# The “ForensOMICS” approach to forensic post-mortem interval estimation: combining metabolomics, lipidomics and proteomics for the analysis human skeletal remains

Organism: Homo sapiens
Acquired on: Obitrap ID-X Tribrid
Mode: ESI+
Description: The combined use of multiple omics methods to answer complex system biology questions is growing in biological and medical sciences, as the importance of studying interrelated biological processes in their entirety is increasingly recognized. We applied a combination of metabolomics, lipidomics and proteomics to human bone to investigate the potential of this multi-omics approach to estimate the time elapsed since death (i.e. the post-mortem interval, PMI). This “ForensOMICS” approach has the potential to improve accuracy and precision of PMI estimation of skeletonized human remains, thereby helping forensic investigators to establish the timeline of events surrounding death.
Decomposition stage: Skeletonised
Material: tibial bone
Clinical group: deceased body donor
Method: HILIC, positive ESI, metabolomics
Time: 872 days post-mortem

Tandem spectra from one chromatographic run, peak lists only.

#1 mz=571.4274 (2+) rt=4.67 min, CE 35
peak_list:
  173.4563: 100
  133.0852: 85
  173.4660: 41
  177.1115: 34
  221.1372: 26
  905.6952: 19
  673.2862: 18
  349.7681: 16
  381.8649: 15
  228.2839: 15
  299.8893: 14
  129.5842: 13
  188.9447: 13
  136.7063: 13
  213.7846: 12
  220.2325: 12
  128.6599: 11
  122.6745: 11

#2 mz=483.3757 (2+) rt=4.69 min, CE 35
peak_list:
  133.0853: 100
  173.4615: 61
  177.1116: 57
  147.3573: 55
  147.3658: 40
  565.9963: 37
  720.9075: 37
  147.3754: 36
  210.1688: 36
  262.0730: 32
  930.9531: 30
  378.7952: 30
  835.8961: 30
  446.3840: 29
  193.3137: 28
  147.3467: 28
  147.3373: 24
  140.9316: 23

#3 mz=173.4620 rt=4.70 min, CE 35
peak_list:
  173.4590: 100
  72.0804: 14
  78.3697: 11
  148.4806: 10
  93.2723: 10
  152.1609: 10
  56.7169: 10
  55.2569: 9

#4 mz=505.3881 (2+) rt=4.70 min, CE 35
peak_list:
  173.4626: 100
  133.0853: 73
  177.1114: 41
  362.2215: 26
  530.0735: 17
  662.9617: 16
  962.4291: 15
  322.7352: 15
  385.0396: 14
  816.7719: 14
  756.8495: 14
  861.6060: 13
  170.8920: 13
  324.8423: 12
  230.6991: 12
  203.9845: 12
  267.3791: 11
  268.5754: 11

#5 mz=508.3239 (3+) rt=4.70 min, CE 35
peak_list:
  133.0853: 100
  491.4298: 92
  177.1115: 52
  173.4563: 31
  173.4649: 28
  992.1210: 26
  1004.5544: 26
  1460.2604: 22
  796.2650: 22
  1124.6626: 21
  170.4469: 21
  376.8910: 20
  173.8920: 18
  144.0129: 18
  243.1507: 18
  177.1780: 17
  212.5334: 17
  178.2200: 17

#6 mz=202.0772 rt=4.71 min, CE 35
peak_list:
  202.0770: 100
  102.0908: 3
  76.0025: 3
  148.8135: 3

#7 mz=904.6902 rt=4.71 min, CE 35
peak_list:
  133.0851: 100
  888.6730: 78
  492.6949: 70
  369.3165: 67
  507.0993: 66
  512.1401: 63
  499.5596: 63
  177.1116: 62
  710.5363: 58
  152.9689: 52
  132.9837: 41
  104.8523: 35

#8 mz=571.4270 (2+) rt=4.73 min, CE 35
peak_list:
  173.4573: 100
  133.0852: 67
  177.1113: 30
  173.4668: 28
  221.6392: 20
  428.7602: 16
  199.1240: 15
  576.9377: 14
  418.8665: 14
  1111.4819: 12
  245.1410: 12
  221.1374: 11
  387.1022: 11
  297.5480: 11
  156.6536: 10
  208.1024: 10
  219.8627: 10
  185.5408: 10

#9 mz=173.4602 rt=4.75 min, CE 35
peak_list:
  54.0100: 100
  152.1923: 98
  121.0810: 82
  81.0619: 80

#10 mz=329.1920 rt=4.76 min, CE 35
peak_list:
  98.9837: 100
  59.0601: 36
  268.2624: 11
  168.9486: 5
  171.9881: 5
  59.0092: 5
  78.0459: 5
  230.8463: 5
  270.9709: 4

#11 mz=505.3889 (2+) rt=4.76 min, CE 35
peak_list:
  173.4598: 100
  133.0852: 74
  177.1114: 38
  362.2217: 29
  221.1379: 23
  199.1244: 21
  503.3067: 13
  311.9886: 12
  177.6116: 12
  692.7372: 11
  658.0610: 11
  955.8739: 11
  164.6122: 9
  131.6964: 9
  122.5954: 8
  144.1918: 8
  110.7292: 7
  116.7466: 7

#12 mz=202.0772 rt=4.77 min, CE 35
peak_list:
  202.0768: 100
  100.0842: 4
  99.0944: 4
  148.8328: 3
  76.9206: 3

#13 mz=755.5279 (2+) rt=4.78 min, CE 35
peak_list:
  173.4587: 100
  133.0853: 20
  177.1116: 9
  308.2460: 8
  562.7938: 8
  210.3155: 8
  184.7042: 7
  191.6984: 7
  215.8971: 7
  568.9768: 7
  270.5548: 7
  964.7548: 7
  209.1229: 7
  218.4134: 6
  199.1245: 6
  445.0711: 6

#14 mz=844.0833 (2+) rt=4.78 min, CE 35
peak_list:
  173.4558: 100
  173.4654: 75
  844.0760: 30
  706.6520: 19
  1402.8767: 18
  713.9826: 17
  1043.9626: 16
  484.3345: 16
  331.2398: 16
  155.9375: 13
  152.5638: 13
  141.1104: 12

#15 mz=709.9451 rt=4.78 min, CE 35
peak_list:
  89.0598: 100
  133.0862: 47
  496.2710: 31
  177.1120: 22
  608.3945: 20
  664.4590: 19
  591.2230: 19
  87.0441: 19
  523.6703: 18
  348.9764: 18
  297.0856: 16
  300.7873: 16
  132.0597: 15
  227.1205: 15
  355.7589: 15
  175.0965: 15
  686.9031: 15
  221.1391: 15

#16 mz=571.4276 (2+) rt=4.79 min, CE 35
peak_list:
  133.0852: 100
  173.4581: 96
  177.1110: 55
  461.6261: 23
  221.6390: 21
  568.0757: 20
  1025.2417: 20
  376.6704: 20
  283.3784: 19
  269.3027: 19
  320.2404: 18
  243.1485: 18
  199.1242: 18
  201.3393: 17
  184.0736: 17
  171.3640: 16
  173.3143: 16
  205.2478: 16

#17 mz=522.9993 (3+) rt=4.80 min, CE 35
peak_list:
  133.0852: 100
  221.1376: 72
  173.4612: 57
  930.3628: 29
  349.2465: 28
  199.1247: 26
  367.5728: 26
  740.1133: 25
  279.6204: 25
  180.4800: 20

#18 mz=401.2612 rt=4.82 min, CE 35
peak_list:
  173.4634: 100
  89.0591: 51
  233.8506: 43
  133.0853: 38
  104.5885: 37
  119.3324: 36
  189.4936: 36
  123.2287: 35
  132.6608: 35

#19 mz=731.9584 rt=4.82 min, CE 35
peak_list:
  89.0599: 100
  133.0864: 48
  89.0568: 27
  87.0442: 21
  533.5912: 17
  562.9194: 16
  335.6984: 15

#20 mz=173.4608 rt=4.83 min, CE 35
peak_list:
  173.4635: 100
  143.1963: 17
  64.6079: 17
  147.0564: 15
  100.9443: 15
  63.9298: 14
  66.3226: 14
  50.2788: 13
  50.3826: 13
  74.2482: 12

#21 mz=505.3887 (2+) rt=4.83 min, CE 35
peak_list:
  133.0852: 100
  177.1115: 41
  173.4590: 29
  147.3557: 26
  362.2211: 24
  147.3649: 22
  221.1376: 19
  147.3459: 17
  710.6113: 15
  915.2126: 15
  233.9078: 14
  147.3832: 14
  287.3740: 14
  304.0446: 14
  709.0751: 13
  147.3728: 12
  162.5988: 12
  147.3906: 11

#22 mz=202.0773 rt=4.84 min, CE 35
peak_list:
  202.0770: 100
  173.4609: 12
  59.1141: 3
  53.2673: 3
  60.0968: 3
  63.8231: 3
  61.8633: 3
  165.4154: 3
  95.0392: 3
  106.4672: 3
  66.4606: 3
  59.5880: 3

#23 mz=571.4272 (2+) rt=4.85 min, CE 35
peak_list:
  133.0853: 100
  173.4605: 75
  177.1114: 52
  221.1374: 31
  1070.5947: 20
  283.1732: 18
  373.4960: 18
  234.2985: 18
  685.3126: 18
  182.7431: 17
  293.0532: 17
  286.4502: 16
  195.5221: 16
  149.5562: 15
  234.6388: 15
  198.0460: 13
  135.4272: 12
  120.6278: 12

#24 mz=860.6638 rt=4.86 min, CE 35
peak_list:
  365.7530: 100
  422.8253: 93
  225.1430: 88
  133.0853: 79
  140.1535: 75
  122.9817: 67

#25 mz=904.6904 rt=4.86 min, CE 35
peak_list:
  182.9435: 100
  177.1118: 94
  133.0850: 92
  638.7477: 92
  406.9377: 90
  184.0566: 90
  370.4079: 86
  547.3769: 85
  300.2162: 84
  214.1174: 81
  151.8438: 72
  104.9038: 67
  140.0430: 65
  105.0069: 59
  110.1118: 56
  103.0035: 55
  97.9542: 48
  97.9699: 44

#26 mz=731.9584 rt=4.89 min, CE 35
peak_list:
  89.0598: 100
  133.0861: 59
  177.1125: 31
  87.0444: 15
  123.8387: 15
  89.8839: 13
  92.0322: 13
  389.3672: 13
  117.9720: 13
  498.5766: 13
  384.0277: 12
  235.7833: 12

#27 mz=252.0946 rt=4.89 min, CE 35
peak_list:
  252.0945: 100
  147.3525: 39
  147.3631: 38
  147.3723: 36
  173.4566: 28
  147.3811: 25
  147.3440: 22
  170.5421: 21
  93.1576: 20
  90.7154: 20
  119.8757: 19
  141.3084: 19
  63.8549: 19
  60.8801: 19

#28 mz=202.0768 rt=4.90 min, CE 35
peak_list:
  202.0769: 100
  102.0907: 4
  148.9875: 3
  179.0712: 3
  93.0879: 3
  56.9464: 3
  59.9076: 3

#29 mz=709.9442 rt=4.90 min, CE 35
peak_list:
  89.0598: 100
  133.0864: 69
  87.0441: 27
  664.4558: 24
  221.1387: 18
  177.1118: 18
  131.0704: 17
  199.1250: 14
  405.3727: 14
  691.5458: 14
  468.0900: 13
  265.1659: 13
  342.9323: 12
  466.0418: 12
  514.6826: 12
  425.2546: 12
  557.5242: 12
  383.1462: 12

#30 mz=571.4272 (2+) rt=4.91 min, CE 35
peak_list:
  173.4640: 100
  133.0853: 92
  177.1114: 53
  173.4544: 46
  563.9183: 29
  563.4135: 28
  229.6500: 23
  342.3444: 21
  1088.1051: 18
  296.4843: 18
  830.0879: 18
  1075.7256: 18
  440.4015: 17
  133.0904: 17
  227.3203: 16
  207.5526: 14
  124.2270: 13
  117.0900: 12
